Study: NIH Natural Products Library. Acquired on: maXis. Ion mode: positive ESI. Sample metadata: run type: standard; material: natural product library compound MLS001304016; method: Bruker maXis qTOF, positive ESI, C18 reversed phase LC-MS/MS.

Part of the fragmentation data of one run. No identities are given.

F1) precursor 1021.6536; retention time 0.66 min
```text
(943.997,100%)
(568.701,27%)
(821.153,25%)
(808.636,21%)
(646.636,21%)
(730.756,17%)
(845.628,17%)
(836.935,16%)
(700.674,16%)
(798.684,16%)
(788.010,15%)
(945.956,14%)
(947.358,13%)
(573.763,12%)
(598.378,12%)
(836.986,12%)
(825.619,11%)
(944.689,11%)
(651.194,8%)
(944.995,8%)
(915.609,7%)
(340.654,3%)
```

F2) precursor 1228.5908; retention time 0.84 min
```text
(899.556,100%)
(305.236,91%)
(778.906,79%)
(1018.631,71%)
(1202.682,71%)
(905.667,70%)
(1222.377,54%)
(648.848,52%)
(565.752,46%)
(809.688,46%)
(833.701,46%)
(806.723,43%)
(953.437,43%)
(516.926,37%)
(343.879,27%)
(648.935,25%)
(892.562,25%)
(633.117,23%)
(656.067,9%)
```

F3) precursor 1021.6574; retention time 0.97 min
```text
(943.984,100%)
(519.580,42%)
(944.995,37%)
(519.480,36%)
(584.804,32%)
(848.443,31%)
(883.707,29%)
(1005.342,26%)
(509.495,26%)
(589.820,25%)
(539.289,24%)
(679.810,24%)
(944.933,24%)
(626.963,23%)
(760.679,21%)
(547.748,18%)
(810.873,18%)
(788.669,17%)
(942.084,17%)
(527.870,15%)
(948.166,12%)
(944.597,7%)
```

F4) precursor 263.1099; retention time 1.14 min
```text
(164.941,100%)
(244.932,83%)
(174.887,56%)
(229.108,51%)
(240.884,46%)
(101.018,41%)
(195.951,41%)
(119.965,38%)
(190.936,38%)
(193.912,36%)
(198.935,34%)
(152.954,27%)
(187.971,5%)
```

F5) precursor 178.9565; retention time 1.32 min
```text
(101.002,100%)
(124.943,30%)
(141.959,28%)
```

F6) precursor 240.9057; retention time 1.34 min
```text
(162.976,100%)
(203.933,44%)
(131.948,43%)
(178.926,40%)
(135.002,31%)
(178.958,25%)
(154.017,12%)
```

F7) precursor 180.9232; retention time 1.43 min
```text
(101.004,100%)
(97.967,76%)
(137.030,42%)
(136.977,39%)
(119.084,33%)
```

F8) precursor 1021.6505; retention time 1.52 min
```text
(944.011,100%)
(945.010,52%)
(569.337,45%)
(796.913,38%)
(134.997,34%)
(447.855,34%)
(640.808,32%)
(655.630,31%)
(945.062,29%)
(945.998,29%)
(602.845,27%)
(741.832,25%)
(395.268,24%)
(823.927,24%)
(595.771,23%)
(633.804,22%)
(850.764,18%)
(859.400,18%)
(944.255,17%)
(969.093,14%)
(107.971,13%)
(943.735,12%)
```

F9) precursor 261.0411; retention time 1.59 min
```text
(234.947,100%)
(131.003,56%)
(97.993,50%)
(180.920,49%)
(193.002,47%)
(161.906,44%)
(164.990,43%)
(138.959,40%)
(240.847,40%)
(191.000,33%)
(200.999,33%)
(259.124,33%)
(220.925,29%)
(230.929,20%)
(235.079,17%)
```

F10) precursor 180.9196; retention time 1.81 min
```text
(97.969,100%)
(95.974,32%)
(99.941,29%)
(112.464,4%)
```

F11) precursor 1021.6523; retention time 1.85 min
```text
(943.993,100%)
(525.153,40%)
(401.808,32%)
(501.891,32%)
(748.722,32%)
(945.014,31%)
(921.472,26%)
(689.754,25%)
(468.835,24%)
(670.755,23%)
(834.472,20%)
(967.168,20%)
(1001.989,20%)
(875.868,19%)
(740.711,16%)
(892.367,15%)
(944.549,14%)
(465.509,8%)
(959.237,7%)
(363.011,5%)
(446.668,5%)
(527.669,5%)
```

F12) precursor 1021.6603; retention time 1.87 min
```text
(943.996,100%)
(944.974,66%)
(194.037,53%)
(673.758,49%)
(559.512,40%)
(821.529,38%)
(194.057,32%)
(570.268,32%)
(658.711,30%)
(657.685,28%)
(668.849,25%)
(642.704,17%)
(781.681,17%)
(227.875,10%)
(164.843,5%)
(399.895,5%)
(810.403,5%)
```

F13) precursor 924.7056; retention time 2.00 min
```text
(922.007,100%)
(923.011,24%)
(677.985,11%)
(923.104,6%)
(453.942,5%)
(678.976,5%)
(789.980,5%)
(433.933,4%)
(321.932,4%)
(451.949,4%)
(791.015,4%)
(565.964,4%)
(175.986,4%)
(790.008,4%)
(789.989,3%)
(643.390,3%)
(317.932,3%)
(344.924,3%)
(601.350,3%)
(856.333,3%)
(299.932,3%)
(383.946,3%)
```

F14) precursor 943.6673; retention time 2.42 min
```text
(362.785,100%)
(507.515,82%)
(626.673,73%)
(666.780,71%)
(771.431,69%)
(400.842,65%)
(653.755,61%)
(736.820,59%)
(774.452,59%)
(715.475,57%)
(901.981,57%)
(671.857,55%)
(723.648,47%)
(525.946,24%)
(598.031,22%)
```

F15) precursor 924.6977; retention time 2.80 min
```text
(922.009,100%)
(923.015,28%)
(677.979,20%)
(789.994,8%)
(657.985,8%)
(454.939,5%)
(299.936,4%)
(565.963,4%)
(453.942,4%)
(678.941,4%)
(341.929,4%)
(566.962,3%)
(678.203,3%)
(451.958,3%)
(453.988,3%)
(921.519,3%)
(516.997,3%)
(545.965,3%)
(678.998,3%)
(175.989,3%)
(254.960,3%)
(808.065,3%)
```

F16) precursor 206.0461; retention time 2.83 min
```text
(162.092,100%)
(190.085,85%)
(104.120,55%)
(174.058,53%)
(143.066,46%)
(177.075,43%)
(142.064,40%)
(188.072,36%)
(179.001,29%)
(132.037,27%)
(163.098,24%)
(116.054,10%)
(111.121,5%)
```

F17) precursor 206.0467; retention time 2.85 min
```text
(191.090,100%)
(190.083,95%)
(162.094,50%)
(132.083,41%)
(177.078,41%)
(128.063,40%)
(163.065,40%)
(166.982,40%)
(174.093,40%)
(174.061,39%)
(188.073,38%)
(156.973,36%)
(138.959,33%)
(173.075,33%)
(189.073,31%)
(144.080,24%)
(178.088,24%)
(143.038,14%)
(176.858,14%)
(202.900,4%)
```

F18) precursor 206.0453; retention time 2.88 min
```text
(190.086,100%)
(174.090,44%)
(188.073,42%)
(144.081,33%)
(124.974,26%)
(160.078,26%)
(177.079,25%)
(191.099,25%)
(172.074,22%)
(162.089,20%)
(117.056,19%)
(132.086,19%)
(188.040,17%)
(176.073,16%)
(176.158,7%)
(146.096,6%)
(148.066,6%)
(142.831,4%)
(125.083,2%)
```

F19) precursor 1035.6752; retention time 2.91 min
```text
(115.034,100%)
(697.310,68%)
(663.706,46%)
(944.975,41%)
(543.953,37%)
(943.981,36%)
(1028.814,30%)
(923.000,28%)
(646.797,25%)
(642.037,22%)
(727.375,20%)
(720.194,18%)
(208.928,11%)
(863.828,10%)
(942.401,8%)
(803.098,5%)
```

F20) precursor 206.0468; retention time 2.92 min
```text
(190.085,100%)
(162.087,64%)
(163.080,52%)
(176.070,47%)
(188.070,45%)
(146.063,37%)
(133.080,35%)
(138.971,35%)
(145.091,35%)
(118.978,34%)
(144.078,31%)
(161.127,31%)
(177.079,31%)
(120.948,30%)
(146.094,29%)
(158.094,28%)
(160.075,27%)
(138.954,27%)
(162.113,27%)
(147.065,26%)
(180.075,25%)
(194.914,24%)
```

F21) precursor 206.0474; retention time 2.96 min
```text
(190.085,100%)
(162.094,65%)
(145.091,55%)
(191.091,51%)
(132.079,34%)
(174.093,32%)
(176.072,30%)
(160.076,28%)
(115.056,28%)
(148.042,24%)
(188.071,23%)
(117.059,23%)
(147.067,23%)
(131.076,22%)
(120.984,22%)
(144.077,22%)
(189.080,20%)
(133.082,20%)
(148.072,20%)
(156.838,20%)
(191.143,20%)
(178.081,19%)
```

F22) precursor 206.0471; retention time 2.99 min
```text
(190.086,100%)
(191.090,57%)
(162.091,54%)
(132.078,41%)
(147.066,40%)
(176.071,40%)
(161.077,34%)
(145.089,31%)
(133.086,30%)
(117.058,28%)
(175.062,28%)
(178.086,27%)
(188.067,26%)
(160.078,23%)
(163.097,23%)
(171.185,23%)
(177.085,23%)
(144.822,22%)
(140.982,21%)
(143.069,20%)
(146.060,20%)
(130.069,20%)
```

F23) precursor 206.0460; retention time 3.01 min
```text
(190.087,100%)
(162.094,48%)
(177.075,32%)
(191.090,30%)
(160.075,29%)
(144.084,22%)
(145.065,21%)
(173.086,20%)
(131.072,20%)
(117.073,14%)
(146.088,14%)
(158.069,14%)
(175.058,13%)
(123.092,13%)
(188.065,13%)
(115.054,13%)
(117.060,13%)
(161.084,12%)
(117.067,12%)
(149.039,12%)
(102.047,11%)
(118.040,11%)
```

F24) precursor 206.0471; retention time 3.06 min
```text
(190.086,100%)
(191.092,46%)
(144.082,28%)
(162.090,27%)
(145.089,26%)
(132.081,24%)
(188.068,22%)
(177.076,19%)
(147.039,19%)
(160.075,16%)
(148.078,15%)
(176.070,14%)
(161.083,12%)
(192.102,9%)
(107.049,9%)
(112.078,9%)
(117.057,8%)
(130.066,8%)
(163.095,8%)
(151.927,8%)
(174.096,8%)
(146.061,8%)
```

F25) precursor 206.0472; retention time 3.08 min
```text
(190.086,100%)
(162.091,77%)
(191.092,35%)
(160.075,31%)
(144.081,27%)
(145.088,19%)
(176.070,18%)
(177.079,18%)
(188.069,16%)
(132.080,15%)
(163.095,11%)
(161.081,10%)
(147.068,9%)
(175.062,8%)
(133.089,8%)
(174.058,8%)
(134.097,8%)
(174.088,8%)
(162.065,6%)
(175.103,6%)
(98.891,6%)
(163.813,6%)
```

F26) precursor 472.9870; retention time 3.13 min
```text
(204.099,100%)
(188.070,73%)
(189.076,51%)
(159.072,33%)
(137.028,30%)
(186.059,30%)
(190.094,30%)
(289.061,30%)
(180.904,29%)
(287.038,28%)
(298.050,27%)
(286.048,27%)
(296.042,27%)
(164.913,25%)
(132.988,23%)
(288.048,23%)
(458.101,23%)
(284.041,23%)
(192.090,22%)
(385.804,21%)
(458.131,21%)
(341.223,18%)
```

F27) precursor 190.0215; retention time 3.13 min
```text
(146.067,100%)
(160.076,55%)
(175.060,48%)
(146.992,45%)
(162.093,42%)
(149.087,39%)
(132.078,37%)
(136.128,37%)
(145.090,36%)
(141.867,32%)
(105.966,27%)
(130.069,13%)
```

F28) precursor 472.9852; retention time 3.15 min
```text
(204.102,100%)
(286.046,83%)
(188.076,76%)
(458.114,52%)
(205.097,45%)
(183.093,44%)
(270.917,44%)
(99.077,43%)
(279.059,42%)
(288.049,42%)
(457.104,41%)
(177.102,40%)
(284.025,39%)
(430.108,39%)
(287.052,38%)
(296.040,37%)
(189.071,35%)
(171.112,34%)
(298.035,34%)
(160.082,32%)
(234.950,32%)
(282.344,31%)
```

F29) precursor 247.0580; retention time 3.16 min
```text
(190.087,100%)
(206.115,92%)
(174.053,44%)
(154.987,37%)
(187.035,37%)
(139.081,35%)
(176.055,32%)
(230.113,31%)
(203.149,28%)
(97.973,21%)
(162.091,12%)
```

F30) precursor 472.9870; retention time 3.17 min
```text
(204.100,100%)
(286.052,73%)
(291.768,51%)
(199.889,50%)
(191.005,45%)
(177.083,43%)
(319.364,43%)
(187.065,43%)
(144.102,40%)
(149.012,40%)
(189.079,40%)
(232.877,40%)
(403.189,39%)
(164.933,38%)
(288.051,38%)
(176.916,37%)
(153.930,35%)
(268.022,35%)
(343.218,35%)
(459.124,33%)
(296.050,32%)
(451.264,30%)
```
